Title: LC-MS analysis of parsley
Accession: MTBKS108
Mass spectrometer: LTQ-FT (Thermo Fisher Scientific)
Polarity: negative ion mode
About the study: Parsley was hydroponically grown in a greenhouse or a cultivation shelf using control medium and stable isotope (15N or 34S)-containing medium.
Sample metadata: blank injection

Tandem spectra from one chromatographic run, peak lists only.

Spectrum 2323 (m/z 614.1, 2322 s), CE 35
strong (>30%): 568.0 596.4
medium (5-30%): 497.9 547.0 549.9 571.1 604.9 613.9

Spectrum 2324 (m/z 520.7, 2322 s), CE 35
strong (>30%): 361.4 381.4 402.9 452.7 475.1 476.9 501.9 502.8 503.8 521.0

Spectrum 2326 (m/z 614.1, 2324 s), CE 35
strong (>30%): 199.0 467.9 561.0 568.0 578.2 579.9 596.5 599.6 605.3
medium (5-30%): 595.6

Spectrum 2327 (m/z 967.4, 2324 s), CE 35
strong (>30%): 807.1 935.2 949.0

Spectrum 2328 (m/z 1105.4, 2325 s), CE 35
strong (>30%): 999.3 1029.6

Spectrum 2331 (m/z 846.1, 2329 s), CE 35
strong (>30%): 786.9 800.6 804.9 827.2 827.9
medium (5-30%): 750.0 778.7

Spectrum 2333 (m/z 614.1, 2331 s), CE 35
strong (>30%): 518.0 531.7 568.0 569.3 578.0 585.4 595.4 596.0 606.5
medium (5-30%): 613.9

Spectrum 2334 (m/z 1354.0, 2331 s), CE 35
strong (>30%): 1166.6

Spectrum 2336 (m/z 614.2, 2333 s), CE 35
strong (>30%): 522.1 566.8 568.0 596.0 607.8
medium (5-30%): 294.1 525.9 529.0 579.0 584.8

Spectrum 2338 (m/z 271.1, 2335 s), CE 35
strong (>30%): 225.0 253.1
medium (5-30%): 227.1 229.0
weak (<5%): 89.0 175.9 191.1 234.9 239.4

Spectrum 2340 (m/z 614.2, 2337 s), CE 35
strong (>30%): 545.8 568.0 590.8 595.9
medium (5-30%): 421.6 446.2 517.6 576.9 599.9 605.1

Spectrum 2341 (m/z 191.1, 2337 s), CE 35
strong (>30%): 146.9 173.0

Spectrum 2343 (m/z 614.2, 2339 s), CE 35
strong (>30%): 582.3
medium (5-30%): 312.4 401.3 567.8 571.0 572.6 596.8
weak (<5%): 564.8 568.8 595.8

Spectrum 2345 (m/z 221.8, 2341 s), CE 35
strong (>30%): 203.3 203.9
medium (5-30%): 175.8 178.7 179.8 206.0 221.9
weak (<5%): 163.0 177.2 177.8

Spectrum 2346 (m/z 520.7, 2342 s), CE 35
strong (>30%): 285.9 310.0 424.5 426.9 462.1 475.0 477.4 500.7 504.9
medium (5-30%): 488.6

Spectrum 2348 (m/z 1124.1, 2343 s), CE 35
strong (>30%): 1049.9 1105.4

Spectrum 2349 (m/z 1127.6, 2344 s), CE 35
strong (>30%): 578.1 1109.5

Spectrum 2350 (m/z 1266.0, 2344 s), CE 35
strong (>30%): 1145.7 1248.5
medium (5-30%): 735.7 1005.8 1106.2

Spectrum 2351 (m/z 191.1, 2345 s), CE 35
strong (>30%): 146.9 173.0

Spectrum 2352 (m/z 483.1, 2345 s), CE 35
strong (>30%): 269.0 395.3 436.6 439.0 473.3 473.9
medium (5-30%): 172.1 291.0 414.9 464.4

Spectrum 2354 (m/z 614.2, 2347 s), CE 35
strong (>30%): 595.9
medium (5-30%): 545.3 573.3 578.1 591.0 596.9 604.3 606.9
weak (<5%): 458.0 490.2

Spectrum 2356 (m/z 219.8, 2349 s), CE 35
strong (>30%): 201.1 202.0
medium (5-30%): 175.0
weak (<5%): 174.0 175.9 191.1 203.7 219.9

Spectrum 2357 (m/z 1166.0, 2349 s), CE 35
strong (>30%): 1006.0 1112.7 1121.0 1133.1
medium (5-30%): 1149.4
weak (<5%): 1089.6

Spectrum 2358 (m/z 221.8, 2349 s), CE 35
strong (>30%): 203.8 207.5
medium (5-30%): 176.1 178.3 221.9
weak (<5%): 147.1 177.2 179.0 187.1

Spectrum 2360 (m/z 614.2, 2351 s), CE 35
strong (>30%): 567.9 595.8
medium (5-30%): 360.9 484.9 516.3 568.8 569.9 578.1 587.8 614.0

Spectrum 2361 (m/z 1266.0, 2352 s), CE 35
strong (>30%): 1006.2 1104.9 1229.2

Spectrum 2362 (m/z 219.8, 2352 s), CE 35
strong (>30%): 201.1 202.0
medium (5-30%): 175.2
weak (<5%): 149.1 174.2 181.9 204.8

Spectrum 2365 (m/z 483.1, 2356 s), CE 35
strong (>30%): 386.9 437.1 441.6 465.0 466.0
medium (5-30%): 293.0 330.9 390.5 447.7 473.6

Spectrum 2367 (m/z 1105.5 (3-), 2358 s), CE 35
strong (>30%): 1086.2
medium (5-30%): 1010.6 1076.6

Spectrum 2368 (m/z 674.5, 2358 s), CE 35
strong (>30%): 318.0 439.4 513.3 607.0 628.7 631.6 633.5 642.7 674.7
medium (5-30%): 627.6

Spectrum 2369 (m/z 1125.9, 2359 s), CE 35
strong (>30%): 1011.9 1037.4 1109.9

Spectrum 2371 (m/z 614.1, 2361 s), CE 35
strong (>30%): 591.1 595.9 597.1 598.8
medium (5-30%): 348.4 546.9 567.2 569.8 578.1 587.2

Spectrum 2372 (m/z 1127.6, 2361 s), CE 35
strong (>30%): 1071.5 1083.4
medium (5-30%): 1022.2

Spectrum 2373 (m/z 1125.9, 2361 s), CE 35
strong (>30%): 907.4 1107.7 1125.6

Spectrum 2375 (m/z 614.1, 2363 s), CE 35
strong (>30%): 568.2 586.7 590.6 595.3
medium (5-30%): 417.9 504.1 518.0 523.9 577.9 584.9

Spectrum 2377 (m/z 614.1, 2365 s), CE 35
strong (>30%): 435.9 541.1 542.9 557.5 568.0 583.5 587.0 595.8 614.1
medium (5-30%): 584.9

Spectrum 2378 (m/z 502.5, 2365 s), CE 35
strong (>30%): 405.7 456.0 457.1 458.7 484.0 502.9
medium (5-30%): 281.6 413.8 492.8 494.1

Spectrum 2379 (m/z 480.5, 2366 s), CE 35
strong (>30%): 168.8 388.1 434.0 434.9 436.0 444.3 461.8 468.1
medium (5-30%): 393.1 462.8

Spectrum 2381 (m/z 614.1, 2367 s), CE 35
strong (>30%): 490.3 558.3 578.1 592.4 595.9
medium (5-30%): 571.0 572.9 585.9 597.0 604.9

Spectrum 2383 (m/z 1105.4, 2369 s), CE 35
strong (>30%): 1072.0 1077.1

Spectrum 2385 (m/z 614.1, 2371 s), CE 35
strong (>30%): 486.1 567.5 568.2 604.8
medium (5-30%): 427.1 523.7 576.4 593.8 596.0 596.7

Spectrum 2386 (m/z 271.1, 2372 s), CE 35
strong (>30%): 225.1 252.6
medium (5-30%): 209.2 227.0 253.2
weak (<5%): 165.0 203.2 211.1 254.1

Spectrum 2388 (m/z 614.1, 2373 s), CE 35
strong (>30%): 567.9 591.1 595.6
medium (5-30%): 546.7 569.8 577.8 579.3 593.9 596.9 613.9

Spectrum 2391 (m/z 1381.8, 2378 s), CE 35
strong (>30%): 1317.6 1359.5
medium (5-30%): 1324.5 1372.5

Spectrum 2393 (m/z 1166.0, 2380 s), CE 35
strong (>30%): 1006.1 1108.5 1113.4

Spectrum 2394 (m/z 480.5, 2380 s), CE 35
strong (>30%): 358.3 433.9 462.1 463.0
medium (5-30%): 174.9 396.9 407.0 416.0 435.3 471.3

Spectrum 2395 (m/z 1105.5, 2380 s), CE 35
strong (>30%): 879.6 1086.1

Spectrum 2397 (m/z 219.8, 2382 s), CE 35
strong (>30%): 201.1 202.0
medium (5-30%): 175.0 203.4
weak (<5%): 176.0 219.9

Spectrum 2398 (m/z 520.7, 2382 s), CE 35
strong (>30%): 417.7 429.6 474.1 474.9 475.6 477.3 489.9 511.5 520.5
medium (5-30%): 503.1

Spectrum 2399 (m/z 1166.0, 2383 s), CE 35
strong (>30%): 1006.2
medium (5-30%): 503.0 841.2 1103.6 1147.8

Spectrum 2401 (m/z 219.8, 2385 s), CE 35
strong (>30%): 201.1 202.0
medium (5-30%): 175.1 175.9 219.9
weak (<5%): 174.1 203.1 204.9

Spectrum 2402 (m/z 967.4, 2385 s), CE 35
strong (>30%): 807.1 920.6 923.7 967.6
medium (5-30%): 902.8 952.2

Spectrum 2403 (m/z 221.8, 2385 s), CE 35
strong (>30%): 203.9
medium (5-30%): 132.1 178.0 186.0 194.1 203.1 204.9 221.6

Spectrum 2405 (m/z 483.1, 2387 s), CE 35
strong (>30%): 294.1 398.8 439.0 459.9 464.9 473.9
medium (5-30%): 397.9 437.1 457.2 475.0

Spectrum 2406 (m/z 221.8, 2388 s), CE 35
strong (>30%): 203.7
medium (5-30%): 176.1 177.0 221.9
weak (<5%): 145.6 178.1 180.8 193.1 194.0

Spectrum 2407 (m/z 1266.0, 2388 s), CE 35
strong (>30%): 1106.0 1259.7
medium (5-30%): 1183.9 1221.6 1266.2

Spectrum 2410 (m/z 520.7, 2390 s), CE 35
strong (>30%): 322.9 447.3 474.8 475.9 489.4 502.2 503.3 504.0
medium (5-30%): 325.1 343.0

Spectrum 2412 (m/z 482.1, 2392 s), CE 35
strong (>30%): 438.0 463.8
medium (5-30%): 399.1 413.9 433.4 435.9 446.1 458.4 465.2 473.2

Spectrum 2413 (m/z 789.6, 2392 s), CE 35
strong (>30%): 584.7 697.1 720.5 743.7 745.7 753.5 771.7
medium (5-30%): 688.9

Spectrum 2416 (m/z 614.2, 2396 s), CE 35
strong (>30%): 522.0 568.0 570.1 595.7 596.9 605.6
medium (5-30%): 451.0 462.8 546.1
